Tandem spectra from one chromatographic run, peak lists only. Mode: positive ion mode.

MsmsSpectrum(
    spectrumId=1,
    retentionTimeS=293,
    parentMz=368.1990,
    ms2=[
    (307.2254,100),
    (201.1104,62),
    (114.0904,23),
    (227.1109,21),
    (350.1825,20),
    (339.2268,18),
    (307.2466,17),
    (307.1580,15),
    (235.1599,14),
    (308.1656,12),
    (284.1362,12),
    (319.1419,12),
    (329.0783,12),
    (268.1256,12),
    (100.1121,11),
    (81.0737,11),
    (239.0731,11),
    (202.1132,10),
    (242.9884,10),
    (171.1213,10),
    (286.1997,10),
    (254.0963,10),
    (145.1000,10),
    (267.0403,10),
    (97.0648,9),
    (207.1089,9),
    (109.0721,9),
    (109.1052,9)
]
)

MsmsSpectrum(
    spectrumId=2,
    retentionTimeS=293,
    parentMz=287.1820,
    ms2=[
    (205.1346,100),
    (123.0568,32),
    (189.0918,17),
    (189.1010,14),
    (217.0642,9),
    (206.1364,7),
    (123.0488,7),
    (212.1612,6),
    (241.0986,5),
    (199.1081,4),
    (205.0853,4),
    (106.0271,4),
    (245.1776,4),
    (98.0972,4),
    (197.0948,4),
    (245.1673,3),
    (221.1261,3),
    (185.1024,3),
    (123.0807,3),
    (121.0263,3),
    (203.1171,3),
    (244.1248,3),
    (121.1019,3),
    (105.0675,2),
    (108.0530,2),
    (129.0735,2),
    (164.9480,2),
    (183.1164,2)
]
)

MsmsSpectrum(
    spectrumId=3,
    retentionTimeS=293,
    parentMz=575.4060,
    ms2=[
    (502.9026,100),
    (558.3477,76),
    (446.3513,72),
    (285.1869,71),
    (500.9055,69),
    (389.8094,62),
    (333.7672,53),
    (454.3342,53),
    (341.2515,53),
    (389.8318,47),
    (566.9366,44),
    (454.3582,43),
    (537.2136,41),
    (558.3337,38),
    (503.3945,38),
    (100.1135,31),
    (447.3654,28),
    (245.1875,28),
    (323.2620,27),
    (210.1577,26),
    (228.1585,25),
    (333.2677,24),
    (277.2345,22),
    (500.3902,21),
    (518.8901,21),
    (145.1112,20),
    (236.0646,20),
    (453.3431,20)
]
)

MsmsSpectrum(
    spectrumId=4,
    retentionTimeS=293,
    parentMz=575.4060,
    ms2=[
    (503.9034,100),
    (575.4134,88),
    (285.1804,72),
    (446.3522,69),
    (503.3969,58),
    (524.8665,54),
    (502.9008,52),
    (285.1960,50),
    (558.3401,45),
    (454.8700,36),
    (558.3734,36),
    (114.0911,35),
    (389.8271,33),
    (228.1588,32),
    (210.1514,28),
    (333.2635,28),
    (389.8041,24),
    (390.3138,24),
    (333.2849,22),
    (336.2343,21),
    (510.3907,20),
    (322.2460,19),
    (452.3689,19),
    (565.4501,19),
    (559.3144,19),
    (276.7355,18),
    (358.2729,17),
    (509.8860,17)
]
)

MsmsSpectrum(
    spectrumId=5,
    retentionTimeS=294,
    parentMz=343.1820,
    ms2=[
    (299.1737,100),
    (325.1920,58),
    (299.1604,45),
    (167.0742,41),
    (139.0742,34),
    (179.1051,34),
    (325.1533,32),
    (159.1226,31),
    (93.0704,30),
    (146.1116,29),
    (147.0877,28),
    (217.1646,26),
    (149.0914,24),
    (165.0892,24),
    (242.0950,22),
    (145.1032,22),
    (161.0938,22),
    (281.1227,22),
    (205.1219,21),
    (187.0717,21),
    (284.2234,21),
    (93.0764,20),
    (217.0953,20),
    (245.1579,19),
    (260.1306,19),
    (187.1149,19),
    (300.1694,19),
    (133.0620,18)
]
)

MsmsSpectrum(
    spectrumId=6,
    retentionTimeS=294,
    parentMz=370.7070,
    ms2=[
    (89.0631,100),
    (283.0318,52),
    (102.0660,37),
    (329.0863,35),
    (330.0782,34),
    (228.1771,32),
    (329.0706,30),
    (133.0842,27),
    (124.0870,27),
    (211.1497,25),
    (324.1989,25),
    (73.0278,23),
    (295.1827,21),
    (160.0810,19),
    (210.1550,19),
    (133.0944,18),
    (290.1861,18),
    (185.1406,17),
    (114.0944,17),
    (203.1361,16),
    (228.0783,15),
    (314.1982,15),
    (69.0763,14),
    (138.0972,14),
    (211.1066,14),
    (97.0809,14),
    (284.1669,13),
    (352.1893,13)
]
)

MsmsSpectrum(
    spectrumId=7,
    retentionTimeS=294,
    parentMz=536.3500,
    ms2=[
    (464.3326,100),
    (464.8440,67),
    (407.7924,61),
    (464.8232,30),
    (527.8799,28),
    (408.2878,27),
    (114.0909,27),
    (473.3575,25),
    (336.2556,23),
    (452.8476,20),
    (465.8385,19),
    (351.7629,18),
    (351.2404,16),
    (408.3098,14),
    (417.8408,14),
    (279.2096,13),
    (341.2444,13),
    (360.9400,13),
    (528.3696,11),
    (456.3233,11),
    (227.1749,11),
    (229.1698,11),
    (288.1607,10),
    (399.7873,10),
    (474.2346,10),
    (207.0768,10),
    (399.2761,10),
    (295.2066,10)
]
)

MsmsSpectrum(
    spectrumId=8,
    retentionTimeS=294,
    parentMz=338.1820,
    ms2=[
    (323.1874,100),
    (324.1941,31),
    (239.1363,21),
    (239.1236,9),
    (240.1372,5),
    (207.0700,4),
    (253.1537,4),
    (252.1369,3),
    (252.1471,3),
    (308.2055,3),
    (92.0610,3),
    (274.1963,3),
    (114.0567,2),
    (292.1863,2),
    (220.1361,2),
    (268.1328,2),
    (234.0895,2),
    (251.1060,2),
    (320.2064,2),
    (293.1772,2),
    (324.1725,2),
    (128.0486,2),
    (264.1146,2),
    (269.1370,2),
    (179.1226,2),
    (219.1383,2),
    (185.1325,2),
    (237.0748,2)
]
)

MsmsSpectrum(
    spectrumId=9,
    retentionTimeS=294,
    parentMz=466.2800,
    ms2=[
    (280.2077,100),
    (281.2106,11),
    (215.0120,7),
    (187.1189,6),
    (401.2036,5),
    (278.0338,5),
    (457.3301,5),
    (335.6974,5),
    (279.2078,4),
    (382.1811,4),
    (436.3246,4)
]
)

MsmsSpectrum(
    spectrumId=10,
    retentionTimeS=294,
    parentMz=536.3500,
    ms2=[
    (464.3370,100),
    (464.8346,68),
    (408.2908,37),
    (392.3007,24),
    (335.7488,22),
    (351.2491,19),
    (392.2887,18),
    (335.7634,17),
    (472.8378,16),
    (227.1800,16),
    (279.2048,15),
    (210.1617,15),
    (114.0894,15),
    (407.7901,14),
    (211.1614,14),
    (351.7575,14),
    (114.0962,12),
    (241.1613,12),
    (336.2466,10),
    (337.2399,10),
    (342.7396,10),
    (399.7961,10),
    (253.0718,10),
    (444.2115,9),
    (527.8715,9),
    (528.8652,9),
    (391.2650,8),
    (463.8345,8)
]
)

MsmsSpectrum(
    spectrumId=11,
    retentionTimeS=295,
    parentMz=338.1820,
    ms2=[
    (323.1875,100),
    (239.1314,18),
    (324.1857,14),
    (324.1980,12),
    (292.1700,7),
    (136.0873,6),
    (321.0878,6),
    (252.1365,5),
    (105.0710,4),
    (251.1289,4),
    (205.0951,4),
    (251.1024,4),
    (297.0570,4),
    (293.1747,4),
    (255.1269,4),
    (298.1220,4),
    (245.1821,4),
    (98.9888,3),
    (209.1171,3),
    (279.1227,3),
    (281.0049,3),
    (270.1448,3),
    (295.1978,3),
    (174.0989,3),
    (222.0240,3),
    (196.1688,3),
    (149.0293,3),
    (227.1008,3)
]
)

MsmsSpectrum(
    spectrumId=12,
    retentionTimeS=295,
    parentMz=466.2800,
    ms2=[
    (280.2063,100),
    (84.0801,13),
    (281.2074,12),
    (114.0915,10),
    (285.2457,9),
    (100.1122,7),
    (187.1134,7),
    (337.2398,7),
    (323.2374,6),
    (147.1198,5),
    (401.7598,5),
    (249.1170,5),
    (218.1184,5)
]
)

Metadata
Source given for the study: cover crops
Preparation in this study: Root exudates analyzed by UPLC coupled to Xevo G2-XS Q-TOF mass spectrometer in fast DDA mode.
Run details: material: root exudate
Dataset: CoverCrop RootExudates LCMS/MS DDA
MassIVE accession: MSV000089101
